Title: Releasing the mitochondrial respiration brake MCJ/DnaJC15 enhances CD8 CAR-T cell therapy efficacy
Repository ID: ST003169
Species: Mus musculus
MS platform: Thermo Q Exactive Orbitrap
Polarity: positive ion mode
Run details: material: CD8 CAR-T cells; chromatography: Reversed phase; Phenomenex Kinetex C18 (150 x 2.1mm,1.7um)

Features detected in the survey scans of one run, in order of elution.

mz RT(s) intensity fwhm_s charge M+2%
567.889 170 1.4e5 3 2 -
450.379 170 2.1e5 3 1 -
83.061 170 2.3e5 1 - -
545.876 170 1.8e5 3 2 -
554.176 170 9.2e4 3 1 30
543.398 171 8.3e5 3 2 -
521.385 171 1.0e6 3 2 -
523.862 171 2.0e5 3 2 -
110.522 171 1.6e5 10 - -
83.061 171 3.3e5 1 - -
99.056 171 2.4e5 1 - -
124.087 171 2.2e5 1 - -
503.442 172 5.4e4 10 - -
513.387 173 5.5e4 4 2 -
99.055 173 6.5e5 1 - -
124.087 173 5.3e5 1 - -
83.061 173 4.6e5 1 - -
501.849 173 2.7e5 3 2 -
468.845 173 6.7e4 2 2 -
479.836 173 4.0e5 3 2 -
936.684 173 5.4e4 3 1 -
525.424 173 5.0e4 10 - -
457.823 174 4.6e5 3 2 -
89.619 174 2.0e5 4 - -
892.657 174 1.6e5 3 1 16
446.832 174 6.5e4 3 2 -
85.076 175 6.9e5 1 - -
113.071 175 5.8e5 1 - -
83.061 175 4.8e5 1 - -
124.087 175 4.5e5 1 - -
99.055 175 3.9e5 1 - -
87.092 175 3.0e5 1 - -
128.118 175 2.8e5 1 - -
110.071 175 9.9e4 2 - -
113.108 175 9.7e4 1 - -
153.113 175 9.0e4 1 - -
101.071 175 8.8e4 2 - -
95.061 175 6.4e4 1 - -
435.810 175 2.3e5 3 2 -
433.332 175 9.5e4 3 2 -
848.631 176 3.4e5 3 1 17
804.605 176 5.1e5 3 1 14
256.263 176 1.8e5 3 1 -
765.534 176 8.1e4 3 - -
809.559 176 6.5e4 3 1 -
74.096 177 1.3e6 1 - -
766.538 177 7.0e4 4 - -
99.055 177 5.0e5 1 - -
124.087 177 4.5e5 1 - -
111.092 177 2.0e5 2 - -
163.098 177 1.1e5 2 - -
113.108 177 9.1e4 2 - -
716.552 178 1.0e6 3 1 9
79.617 178 5.2e4 3 - -
682.986 178 5.1e4 3 - -
74.096 178 1.3e6 1 - -
83.061 178 8.1e5 1 - -
101.071 178 1.7e5 1 - -
151.098 178 5.8e4 2 - -
677.481 178 1.4e5 3 1 -
721.508 178 1.0e5 3 1 -
282.279 178 7.8e4 4 - -
80.037 178 3.0e5 88 - -
660.472 178 7.5e4 3 2 -
74.726 178 7.3e4 3 - -
682.484 179 4.9e4 4 - -
638.458 179 1.2e5 3 2 -
69.834 179 7.9e4 4 - -
616.445 180 1.7e5 3 2 -
633.455 180 1.5e5 3 1 -
589.429 180 1.7e5 3 1 -
578.437 181 5.2e4 4 - -
430.389 181 5.0e5 8 1 4
596.910 181 6.6e4 3 2 -
594.432 181 2.4e5 3 2 -
360.363 182 2.3e5 8 1 -
89.619 182 2.1e5 9 - -
545.403 182 1.8e5 4 1 -
574.897 182 7.5e4 3 2 -
369.298 182 7.4e4 8 1 -
392.374 182 5.6e4 4 - -
572.419 182 3.5e5 3 2 -
501.376 182 2.4e5 3 1 -
524.452 182 5.7e4 4 1 -
496.421 182 1.2e6 3 1 5
550.907 183 3.1e5 4 1 -
552.883 183 9.5e4 4 2 -
124.087 183 2.9e5 1 - -
99.055 183 2.4e5 1 - -
83.060 183 2.1e5 1 - -
457.350 183 2.8e5 3 1 -
480.426 183 6.9e4 4 1 -
452.395 184 8.4e5 3 1 4
528.393 184 7.8e5 3 2 -
550.406 184 4.9e5 4 1 -
530.870 184 1.5e5 4 2 -
408.368 184 5.2e5 3 1 3
413.324 184 1.7e5 3 1 -
436.400 184 6.7e4 3 1 -
202.078 184 9.8e5 35 - -
391.342 184 9.6e4 3 1 -
110.522 184 6.9e4 2 - -
110.020 184 9.0e5 6 - -
83.061 184 3.4e5 1 - -
529.396 184 1.4e5 3 - -
113.108 184 1.1e5 1 - -
506.379 185 1.1e6 4 2 -
124.087 185 2.5e5 1 - -
508.857 185 2.3e5 3 2 -
347.316 185 6.2e4 4 1 -
520.395 185 5.1e4 4 2 -
89.619 185 2.0e5 2 - -
364.342 185 1.9e5 4 1 -
568.401 185 5.0e4 2 3 -
99.055 186 4.6e5 1 - -
486.844 186 2.8e5 4 2 -
485.369 186 2.2e5 3 - -
163.098 186 1.3e5 2 - -
101.071 186 9.8e4 2 - -
485.871 186 5.0e4 3 - -
124.087 186 4.1e5 1 - -
83.061 186 3.9e5 1 - -
484.366 187 1.3e6 4 2 -
462.353 187 1.2e6 4 2 -
464.831 187 3.7e5 4 2 -
906.673 187 1.3e5 4 1 -
566.176 187 1.2e5 6 1 29
539.050 187 7.4e4 3 3 -
498.382 187 5.2e4 4 2 -
465.834 187 5.0e4 4 - -
862.647 188 2.9e5 3 - -
89.619 188 2.2e5 3 - -
442.818 188 2.1e5 4 2 -
440.340 188 8.6e4 4 2 -
524.374 188 5.0e4 3 3 -
522.437 188 3.2e5 3 1 8
113.071 189 6.6e5 1 - -
818.621 189 4.6e5 3 1 13
642.211 189 3.7e5 6 1 33
111.092 189 1.9e5 2 - -
863.650 189 1.4e5 3 1 -
113.107 189 8.8e4 1 - -
110.522 189 8.8e4 3 - -
823.575 189 6.5e4 4 - -
99.055 189 6.1e5 1 - -
83.061 189 5.9e5 1 - -
124.087 189 5.6e5 1 - -
101.071 189 9.3e4 1 - -
95.061 189 8.9e4 2 - -
734.020 189 4.9e4 4 2 -
774.594 190 6.7e5 4 1 11
711.505 190 6.5e4 4 2 -
733.519 190 6.2e4 4 - -
99.055 190 3.3e5 1 - -
83.061 190 2.4e5 1 - -
730.568 191 8.6e5 4 1 9
735.524 191 8.7e4 4 1 -
667.479 192 9.2e4 4 - -
689.492 192 8.6e4 4 2 -
110.522 192 7.7e4 4 - -
686.542 193 1.2e6 4 1 8
74.096 193 1.1e6 2 - -
89.619 193 1.8e5 1 - -
691.497 193 1.1e5 4 1 -
76.283 193 6.3e4 4 - -
85.076 193 5.5e5 2 - -
113.071 193 4.9e5 2 - -
83.061 193 3.9e5 2 - -
128.118 193 2.3e5 2 - -
111.092 193 1.3e5 2 - -
112.087 193 1.1e5 2 - -
113.108 193 9.3e4 2 - -
101.071 193 8.9e4 2 - -
153.113 193 8.1e4 3 - -
161.082 193 5.0e4 2 - -
124.087 193 5.0e5 1 - -
99.055 193 5.0e5 1 - -
645.466 193 9.5e4 4 2 -
400.379 193 5.5e4 9 - -
95.061 193 5.3e4 2 - -
71.391 193 7.2e4 4 - -
667.981 193 5.9e4 4 - -
647.471 194 1.3e5 4 1 -
603.445 194 1.7e5 4 1 -
623.453 194 1.0e5 4 2 -
66.499 194 8.3e4 4 - -
505.390 194 5.8e4 10 - -
527.403 194 5.2e4 8 - -
110.522 195 1.0e5 4 - -
600.496 195 1.1e5 4 1 -
601.440 195 1.1e5 4 2 -
555.466 195 4.9e5 4 1 3
560.422 195 6.5e4 4 1 -
74.096 196 1.2e6 1 - -
628.195 196 6.8e4 4 1 30
124.087 196 3.5e5 1 - -
99.055 196 3.0e5 2 - -
83.061 196 2.7e5 1 - -
89.619 196 1.8e5 5 - -
559.418 196 1.8e5 4 - -
510.437 197 1.2e6 4 - -
74.096 197 1.2e6 1 - -
579.427 197 1.0e5 4 2 -
512.443 197 6.9e4 4 - -
538.468 197 6.6e4 4 1 -
515.392 198 2.6e5 4 1 -
85.076 198 9.5e5 3 - -
466.410 198 9.5e5 4 1 4
124.087 198 6.8e5 1 - -
83.061 198 6.6e5 1 - -
99.056 198 6.6e5 1 - -
113.071 198 6.1e5 1 - -
87.092 198 3.9e5 3 - -
128.118 198 3.8e5 2 - -
471.366 198 3.6e5 4 1 -
511.440 198 3.5e5 4 - -
126.103 198 2.7e5 3 - -
111.092 198 2.3e5 2 - -
112.087 198 2.0e5 3 - -
140.082 198 2.0e5 3 - -
97.076 198 2.0e5 2 - -
163.098 198 1.8e5 3 - -
123.079 198 1.8e5 4 - -
113.108 198 1.5e5 1 - -
110.071 198 1.5e5 3 - -
153.113 198 1.3e5 3 - -
557.414 198 1.2e5 4 2 -
101.071 198 1.2e5 1 - -
99.092 198 1.1e5 3 - -
122.071 198 1.1e5 2 - -
138.103 198 1.0e5 2 - -
95.061 198 8.8e4 1 - -
140.118 198 8.8e4 2 - -
136.087 198 8.7e4 2 - -
494.442 198 8.2e4 4 1 -
167.129 198 7.7e4 4 - -
114.103 198 6.6e4 3 - -
151.098 198 6.0e4 2 - -
125.107 198 5.6e4 2 - -
101.108 198 5.4e4 3 - -
96.068 198 5.2e4 2 - -
70.065 198 5.2e4 2 - -
149.082 198 5.0e4 3 - -
578.437 198 5.4e4 11 - -
110.522 199 1.2e5 14 - -
405.357 199 7.8e4 4 1 -
614.448 199 5.7e4 4 1 -
74.096 199 1.2e6 2 - -
422.384 199 5.0e5 4 1 4
427.339 199 2.0e5 4 1 -
592.435 199 5.9e4 4 2 -
89.619 199 1.9e5 4 - -
99.055 200 3.2e5 1 - -
124.087 200 2.1e5 2 - -
535.400 200 1.4e5 4 2 -
513.889 200 8.8e4 4 2 -
450.415 200 8.1e4 4 1 -
483.377 200 5.3e4 9 - -
111.092 200 1.2e5 1 - -
406.389 201 6.0e4 4 1 -
378.358 201 2.1e5 4 - -
513.387 201 1.6e5 4 - -
570.421 201 1.1e5 4 2 -
361.331 201 5.6e4 4 - -
491.374 201 1.4e5 4 2 -
548.408 201 1.1e5 4 2 -
383.313 201 8.6e4 4 1 -
556.424 202 6.5e4 11 - -
702.214 202 6.2e4 5 1 -
124.087 203 6.6e5 1 1 -
99.055 203 6.5e5 1 - -
113.071 203 6.2e5 2 1 -
83.061 203 6.1e5 1 - -
128.118 203 4.4e5 3 - -
87.092 203 4.3e5 1 - -
126.103 203 3.2e5 3 - -
111.092 203 2.6e5 1 - -
112.087 203 2.0e5 3 - -
123.079 203 2.0e5 1 - -
110.071 203 1.9e5 3 - -
140.082 203 1.8e5 1 - -
97.076 203 1.7e5 1 - -
163.098 203 1.6e5 2 - -
101.071 203 1.4e5 2 - -
113.108 203 1.4e5 2 - -
122.071 203 1.2e5 1 - -
153.113 203 1.2e5 2 - -
99.092 203 1.2e5 3 - -
138.103 203 9.3e4 3 - -
101.035 203 9.3e4 1 - -
136.087 203 8.8e4 1 - -
140.118 203 8.1e4 1 - -
107.061 203 7.7e4 1 - -
95.061 203 7.6e4 1 - -
155.129 203 7.5e4 3 - -
151.098 203 7.3e4 4 - -
101.108 203 6.8e4 1 - -
149.082 203 6.1e4 2 - -
114.103 203 5.7e4 3 - -
96.068 203 5.1e4 1 - -
98.072 203 4.9e4 4 - -
89.619 203 1.8e5 1 - -
526.395 203 1.3e5 4 - -
469.361 203 9.7e4 4 2 -
526.897 204 7.9e4 4 - -
369.384 204 6.6e4 19 - -
102.128 204 5.8e5 20 - -
504.382 204 1.1e5 4 2 -
83.061 205 2.6e5 2 - -
89.619 206 1.9e5 4 - -
482.369 206 8.5e4 4 2 -
534.411 206 7.7e4 12 1 -
74.096 207 1.2e6 1 - -
126.103 208 1.3e5 2 - -
122.071 208 5.8e4 2 - -
83.061 208 2.9e5 2 - -
128.118 208 1.7e5 2 - -
111.092 208 1.1e5 2 - -
112.087 208 8.0e4 2 - -
97.076 208 7.8e4 2 - -
110.071 208 7.1e4 2 - -
155.129 208 5.9e4 2 - -
101.071 208 5.3e4 2 - -
165.113 208 4.9e4 2 - -
89.619 208 1.9e5 4 - -
74.096 208 1.1e6 6 - -
99.055 208 3.2e5 2 - -
124.087 209 3.5e5 2 1 -
123.079 209 1.3e5 3 - -
140.082 209 7.7e4 2 - -
512.398 210 7.6e4 9 - -
607.458 211 5.7e4 12 - -
99.055 211 5.6e5 1 - -
83.061 211 5.0e5 1 - -
124.087 211 4.4e5 1 - -
111.092 211 2.0e5 1 - -
163.098 211 1.7e5 2 - -
97.076 211 1.6e5 1 - -
153.114 211 1.3e5 2 - -
101.071 211 1.1e5 1 - -
74.096 211 1.2e6 9 - -
585.445 212 6.2e4 10 2 -
594.494 213 2.2e5 4 1 11
89.619 213 1.9e5 2 - -
312.363 213 6.3e4 15 - -
85.076 214 8.0e5 1 - -
83.061 214 4.5e5 1 - -
99.055 214 3.6e5 1 - -
124.087 214 3.3e5 1 - -
111.092 214 1.1e5 1 - -
97.076 214 1.1e5 2 - -
101.071 214 1.0e5 2 - -
95.061 214 5.6e4 3 - -
107.061 214 5.5e4 4 - -
89.619 214 1.8e5 2 - -
124.087 215 3.0e5 1 - -
110.522 215 6.0e4 1 - -
101.071 215 5.1e4 1 - -
99.056 215 3.3e5 1 - -
113.108 215 1.4e5 1 - -
111.092 215 1.3e5 1 - -
146.980 216 5.9e5 64 - -
776.233 216 4.6e5 7 1 51
804.264 216 9.0e4 7 1 58
781.188 216 7.7e4 7 1 52
563.432 216 7.0e4 11 - -
99.055 217 4.1e5 1 - -
83.061 217 3.9e5 1 - -
124.087 217 3.3e5 1 - -
111.092 217 1.1e5 1 - -
101.071 217 8.9e4 1 - -
85.076 218 5.5e5 9 - -
83.061 218 3.1e5 1 - -
124.087 218 2.9e5 1 - -
111.092 218 1.4e5 2 - -
490.385 218 8.1e4 11 - -
101.071 218 5.9e4 3 - -
607.095 219 5.5e4 4 3 -
592.754 219 6.1e4 5 - -
99.055 219 5.4e5 1 - -
83.061 220 4.3e5 1 - -
124.087 220 3.9e5 1 1 -
87.092 220 2.7e5 4 - -
163.098 220 1.7e5 2 - -
123.079 220 1.6e5 3 - -
95.061 220 6.4e4 1 - -
74.096 220 1.1e6 2 - -
110.522 220 6.0e4 2 - -
592.420 220 5.9e4 5 - -
541.419 220 5.8e4 9 - -
146.980 221 6.1e5 2 - -
577.744 221 7.4e4 5 3 -
563.069 221 7.6e4 5 3 -
111.092 222 1.1e5 2 - -
548.394 222 7.8e4 5 3 -
111.092 223 1.1e5 2 - -
99.056 224 2.5e5 2 - -
124.087 224 2.3e5 2 - -
110.522 224 7.5e4 4 - -
179.093 224 6.9e4 2 - -
